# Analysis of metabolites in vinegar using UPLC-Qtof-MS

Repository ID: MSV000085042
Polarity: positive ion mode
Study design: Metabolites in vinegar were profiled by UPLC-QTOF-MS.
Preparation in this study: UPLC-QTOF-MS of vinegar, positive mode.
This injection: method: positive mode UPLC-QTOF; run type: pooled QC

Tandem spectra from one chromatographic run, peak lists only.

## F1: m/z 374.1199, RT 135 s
(119.083,2)
(125.012,3)
(133.105,3)
(140.026,10)
(141.065,7)
(174.137,2)
(175.109,3)
(180.029,2)
(184.119,3)
(195.047,6)
(212.070,100)
(214.167,3)
(227.184,3)
(228.146,2)
(237.054,3)
(245.161,2)
(254.095,3)
(261.186,3)
(266.079,5)
(284.078,4)
(296.094,4)
(307.262,13)
(338.246,4)
(338.264,2)
(356.128,8)
(356.264,27)
(357.284,7)
(374.118,13)

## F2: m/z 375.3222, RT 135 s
(105.067,5)
(107.082,6)
(119.089,6)
(121.103,5)
(137.135,5)
(140.023,5)
(146.081,18)
(147.117,6)
(149.134,5)
(161.139,5)
(181.120,6)
(187.148,7)
(195.136,8)
(199.141,7)
(201.161,12)
(212.068,18)
(213.070,11)
(215.180,8)
(217.198,5)
(229.199,5)
(230.249,100)
(243.217,5)
(247.166,7)
(261.183,6)
(283.195,6)
(339.272,7)
(356.266,5)
(357.280,56)

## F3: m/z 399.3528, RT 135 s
(89.058,1)
(109.101,4)
(133.082,2)
(147.116,4)
(230.254,3)
(270.317,2)
(296.294,77)
(358.269,5)
(358.287,15)
(358.369,100)

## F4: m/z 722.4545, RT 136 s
(184.074,26)
(337.278,1)
(575.509,100)
(577.340,8)
(673.408,2)
(673.444,2)
(688.454,7)
(716.483,2)
(716.533,2)
(716.575,2)
(722.464,85)

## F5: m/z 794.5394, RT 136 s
(184.073,43)
(230.254,2)
(495.456,3)
(523.485,2)
(549.504,1)
(611.460,1)
(611.501,3)
(653.557,6)
(673.446,5)
(688.466,3)
(722.407,2)
(722.473,41)
(722.522,5)
(722.578,7)
(723.469,2)
(735.445,12)
(735.465,18)
(735.496,11)
(735.523,3)
(780.565,1)
(794.547,100)

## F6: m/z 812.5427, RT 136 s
(184.073,42)
(185.077,3)
(629.466,1)
(653.557,2)
(665.384,2)
(724.457,8)
(735.456,6)
(735.508,3)
(753.452,4)
(753.478,5)
(776.526,1)
(778.527,1)
(778.555,1)
(794.491,1)
(794.572,55)
(794.638,9)
(795.540,2)
(812.550,100)

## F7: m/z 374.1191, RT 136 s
(85.051,2)
(87.056,3)
(107.087,4)
(109.103,3)
(111.053,3)
(122.101,2)
(125.011,3)
(134.105,5)
(140.027,10)
(141.065,5)
(147.112,3)
(173.136,6)
(177.086,3)
(195.045,4)
(197.047,5)
(197.069,3)
(209.059,4)
(212.071,100)
(226.168,4)
(229.188,3)
(239.047,3)
(286.192,3)
(286.309,3)
(302.220,3)
(339.278,7)
(356.253,7)
(356.271,41)
(357.275,9)

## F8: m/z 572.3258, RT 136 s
(141.064,3)
(184.072,100)
(195.035,4)
(212.069,21)
(286.109,8)
(335.264,7)
(337.274,11)
(356.279,15)
(357.280,3)
(374.116,12)
(501.327,20)
(519.323,6)
(555.311,2)

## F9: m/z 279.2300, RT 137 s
(57.070,6)
(81.070,1)
(95.086,2)
(121.027,3)
(149.023,100)
(201.046,12)

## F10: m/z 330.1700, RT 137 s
(57.070,5)
(95.085,2)
(98.984,19)
(119.057,7)
(121.029,8)
(136.085,21)
(149.022,100)
(191.113,3)
(195.092,8)
(201.051,30)
(210.186,20)
(212.114,5)
(227.216,7)
(277.196,6)
(279.089,16)

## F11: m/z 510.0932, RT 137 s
(72.043,2)
(85.029,2)
(95.087,2)
(125.016,1)
(138.013,3)
(140.030,1)
(141.019,3)
(155.036,4)
(170.055,1)
(195.046,3)
(230.249,1)
(313.059,5)
(317.054,1)
(331.072,4)
(331.083,1)
(334.066,100)
(337.264,3)
(337.281,3)
(338.273,1)
(341.298,5)
(341.316,2)
(421.311,1)
(457.328,2)
(506.357,1)
(506.395,1)

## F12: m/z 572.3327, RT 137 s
(86.095,4)
(111.053,1)
(184.073,100)
(334.056,4)
(334.065,15)
(339.269,2)
(501.333,12)
(510.102,1)
(519.325,2)
(537.310,4)
(572.339,29)

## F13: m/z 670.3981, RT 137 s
(104.109,1)
(184.074,14)
(186.076,2)
(230.246,4)
(339.288,1)
(611.315,3)
(611.335,17)
(622.343,3)
(622.409,15)
(622.449,3)
(652.184,2)
(670.402,100)

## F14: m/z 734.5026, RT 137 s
(184.073,100)
(185.084,3)
(670.388,4)
(670.408,4)
(734.498,55)

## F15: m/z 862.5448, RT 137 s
(184.073,12)
(582.255,4)
(660.434,7)
(782.580,6)
(803.511,9)
(810.534,6)
(824.604,17)
(842.559,21)
(842.598,18)
(842.626,10)
(842.650,5)
(844.545,6)
(844.576,11)
(862.556,100)

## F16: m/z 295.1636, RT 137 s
(43.049,11)
(81.067,6)
(91.055,20)
(93.068,8)
(95.087,24)
(130.046,14)
(149.021,45)
(161.107,100)
(165.093,11)
(203.109,23)
(211.081,18)
(211.097,6)
(231.138,90)
(259.130,7)
(277.072,27)
(289.124,49)

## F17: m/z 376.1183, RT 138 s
(93.073,9)
(101.059,7)
(105.068,5)
(107.085,8)
(109.101,10)
(127.005,7)
(142.023,9)
(147.121,22)
(150.137,7)
(151.113,7)
(173.135,4)
(176.117,4)
(182.031,6)
(196.137,8)
(202.167,11)
(212.151,9)
(214.070,100)
(215.182,4)
(225.166,7)
(230.205,7)
(234.115,5)
(248.162,14)
(249.166,12)
(262.195,15)
(264.208,15)
(340.276,14)
(358.283,75)
(359.289,9)

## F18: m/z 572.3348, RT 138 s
(86.097,1)
(125.002,2)
(138.057,2)
(184.074,100)
(375.296,1)
(411.290,11)
(429.298,4)
(447.241,2)
(501.327,10)
(519.349,2)
(537.302,3)
(537.326,5)

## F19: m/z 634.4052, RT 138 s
(103.038,4)
(111.054,6)
(133.087,2)
(184.073,100)
(385.230,4)

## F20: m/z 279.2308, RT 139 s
(57.069,6)
(67.054,1)
(81.070,3)
(95.085,3)
(121.029,3)
(149.023,100)
(201.047,13)
(258.279,1)

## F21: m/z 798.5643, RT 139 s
(109.100,1)
(147.117,1)
(184.074,25)
(201.166,1)
(261.183,1)
(357.282,7)
(405.162,1)
(405.180,1)
(739.474,3)
(739.503,3)
(780.562,89)
(798.570,100)

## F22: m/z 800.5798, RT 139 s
(184.074,30)
(185.080,2)
(780.142,1)
(780.561,32)
(782.576,94)
(798.570,38)
(800.589,100)

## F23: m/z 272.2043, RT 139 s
(71.085,2)
(75.025,100)
(79.055,7)
(81.068,6)
(88.074,3)
(91.051,13)
(100.076,11)
(109.100,6)
(117.071,10)
(128.040,9)
(137.046,41)
(165.067,10)
(175.098,14)
(226.105,16)

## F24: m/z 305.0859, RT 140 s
(70.070,12)
(84.078,4)
(159.025,100)
(167.072,12)
(205.080,20)
(224.042,14)
(300.285,65)
(300.311,24)

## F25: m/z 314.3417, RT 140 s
(73.047,1)
(90.089,4)
(207.032,2)
(248.987,3)
(252.129,3)
(265.019,16)
(280.109,1)
(281.054,100)
(299.065,1)
(314.344,52)

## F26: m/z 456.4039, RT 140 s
(85.027,25)
(111.058,3)
(123.119,4)
(280.117,2)
(311.126,5)
(323.095,7)
(386.406,52)
(397.351,8)
(403.317,10)
(415.276,18)
(456.407,100)

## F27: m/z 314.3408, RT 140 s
(72.080,2)
(73.045,2)
(90.091,3)
(207.032,4)
(234.110,1)
(248.992,4)
(252.124,2)
(265.019,17)
(270.314,4)
(281.053,100)
(299.063,3)
(314.342,45)

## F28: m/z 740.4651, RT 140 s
(87.050,1)
(89.061,7)
(133.084,8)
(175.092,1)
(177.113,9)
(184.067,2)
(184.076,5)
(221.140,4)
(265.171,5)
(309.190,5)
(353.221,3)
(361.275,4)
(397.233,1)
(397.257,2)
(550.339,3)
(550.368,3)
(591.363,2)
(599.485,4)
(599.512,51)
(635.389,3)
(681.361,7)
(723.399,4)
(723.446,58)
(740.471,100)

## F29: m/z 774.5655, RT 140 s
(184.074,29)
(599.506,2)
(723.417,1)
(723.460,1)
(740.473,3)
(740.509,1)
(756.562,100)
(774.573,78)

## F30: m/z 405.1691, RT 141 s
(62.980,12)
(95.086,9)
(102.063,2)
(109.101,4)
(121.103,4)
(126.950,2)
(135.117,2)
(136.121,4)
(147.119,2)
(201.175,3)
(216.183,3)
(262.182,9)
(323.180,25)
(323.198,44)
(323.214,7)
(341.066,7)
(341.206,100)
(351.246,22)
(358.280,19)
(358.295,24)
(358.372,90)
(359.303,3)
(369.253,18)
(387.254,4)

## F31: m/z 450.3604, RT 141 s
(81.074,2)
(85.030,10)
(95.085,8)
(123.113,6)
(143.079,6)
(147.114,2)
(310.328,11)
(333.220,2)
(341.200,5)
(341.211,10)
(391.283,10)
(409.244,3)
(414.294,11)
(450.362,100)

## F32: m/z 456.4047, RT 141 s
(60.078,5)
(85.028,19)
(109.098,2)
(111.116,1)
(295.303,1)
(385.313,5)
(397.336,35)
(438.312,2)
(454.369,2)
(454.396,5)
(456.410,100)

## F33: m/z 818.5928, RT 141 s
(184.074,13)
(185.075,1)
(678.466,1)
(718.495,2)
(724.415,1)
(724.460,6)
(800.585,34)
(816.050,2)
(818.598,100)

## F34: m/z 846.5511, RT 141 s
(184.074,20)
(794.551,11)
(800.586,47)
(810.539,2)
(812.554,3)
(818.511,4)
(818.594,100)
(828.540,13)
(828.557,17)
(846.556,70)

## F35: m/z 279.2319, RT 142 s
(57.069,8)
(67.054,2)
(81.069,2)
(95.084,1)
(121.029,2)
(149.024,100)
(201.047,14)

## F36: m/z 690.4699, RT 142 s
(72.080,2)
(184.074,41)
(185.075,2)
(361.285,1)
(389.279,3)
(530.331,1)
(688.335,1)
(690.478,100)

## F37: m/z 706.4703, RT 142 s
(184.073,42)
(185.082,1)
(186.074,1)
(406.162,1)
(643.404,1)
(647.387,1)
(688.434,1)
(688.481,1)
(702.448,4)
(702.480,20)
(706.476,100)

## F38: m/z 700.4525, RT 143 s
(184.074,31)
(337.273,2)
(457.339,1)
(475.361,1)
(517.385,4)
(641.388,27)
(678.473,100)
(678.539,1)
(700.459,100)

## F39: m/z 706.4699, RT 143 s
(184.074,26)
(185.077,1)
(230.241,1)
(552.266,1)
(641.380,7)
(688.434,2)
(700.439,6)
(700.464,11)
(704.296,1)
(706.477,100)

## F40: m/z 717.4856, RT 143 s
(184.074,34)
(405.184,3)
(575.519,2)
(576.518,15)
(706.417,2)
(706.475,86)
(717.488,100)

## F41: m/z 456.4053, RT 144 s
(85.027,31)
(97.100,5)
(269.189,4)
(295.300,14)
(397.341,23)
(415.284,31)
(452.340,5)
(452.371,37)
(456.402,100)

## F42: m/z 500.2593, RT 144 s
(81.043,8)
(107.965,100)
(108.054,73)
(137.042,4)
(145.077,8)
(151.062,11)
(218.085,10)
(230.247,4)
(302.129,1)
(415.281,99)
(437.264,65)
(456.311,2)
(456.394,5)
(456.416,13)
(464.276,7)
(500.261,86)

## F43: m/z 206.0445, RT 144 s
(45.031,18)
(67.015,5)
(71.072,25)
(79.054,29)
(86.096,79)
(105.040,20)
(105.956,27)
(113.039,81)
(128.045,22)
(132.040,8)
(160.076,100)

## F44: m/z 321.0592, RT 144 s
(81.066,2)
(95.080,10)
(97.025,6)
(130.063,11)
(135.112,7)
(144.072,12)
(144.085,2)
(157.105,5)
(159.028,44)
(159.091,8)
(161.134,8)
(171.089,11)
(172.091,3)
(173.043,100)
(173.130,16)
(185.130,11)
(196.102,8)
(196.114,8)
(213.165,18)
(239.187,9)
(250.223,13)
(265.192,7)
(303.135,26)
(304.160,7)

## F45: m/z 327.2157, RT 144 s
(67.054,6)
(69.065,3)
(79.053,7)
(98.983,100)
(99.078,5)
(109.063,4)
(109.098,4)
(113.059,4)
(117.070,5)
(123.080,14)
(131.088,6)
(143.082,4)
(149.093,21)
(151.060,8)
(169.104,6)
(174.989,4)
(181.009,4)
(215.023,6)
(217.159,4)
(219.134,10)
(233.029,4)
(235.165,4)
(237.148,12)
(245.022,4)
(266.080,6)
(273.174,15)
(291.195,19)
(291.218,5)

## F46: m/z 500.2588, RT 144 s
(81.044,4)
(98.980,3)
(107.965,100)
(108.055,63)
(145.076,14)
(151.059,2)
(151.070,3)
(218.089,8)
(219.140,3)
(397.278,4)
(415.281,82)
(437.267,50)
(500.259,60)

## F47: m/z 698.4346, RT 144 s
(184.070,27)
(209.074,1)
(221.080,1)
(305.085,13)
(306.072,1)
(306.085,2)
(515.373,10)
(638.330,2)
(639.364,30)
(639.407,3)
(676.378,1)
(676.455,100)
(698.443,93)

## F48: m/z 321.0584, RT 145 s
(67.053,18)
(69.033,7)
(93.070,13)
(95.086,17)
(105.068,23)
(121.104,5)
(131.083,5)
(133.098,15)
(144.079,11)
(145.102,27)
(149.021,22)
(157.082,11)
(158.083,6)
(159.090,33)
(159.116,17)
(161.132,17)
(182.084,12)
(183.122,12)
(184.072,12)
(237.099,14)
(250.231,21)
(285.121,60)
(303.141,100)

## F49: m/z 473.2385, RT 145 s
(80.947,45)
(85.029,3)
(93.065,2)
(133.104,1)
(135.121,1)
(149.129,2)
(339.271,2)
(409.317,1)
(412.304,3)
(415.287,15)
(429.289,3)
(429.303,2)
(437.263,100)
(448.340,52)
(455.322,6)
(473.241,40)

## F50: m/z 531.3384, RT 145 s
(72.074,1)
(72.086,1)
(73.026,1)
(73.084,2)
(113.071,2)
(133.095,3)
(138.064,2)
(139.050,100)
(147.120,2)
(195.006,8)
(204.181,3)
(357.284,11)
(361.295,2)
(362.273,3)
(390.275,4)
(442.255,6)
(457.232,4)
(518.172,2)
(518.420,9)
(518.439,22)
(518.461,10)

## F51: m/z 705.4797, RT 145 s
(184.074,28)
(185.074,1)
(529.356,1)
(615.352,1)
(657.475,1)
(674.443,30)
(703.308,2)
(705.485,100)
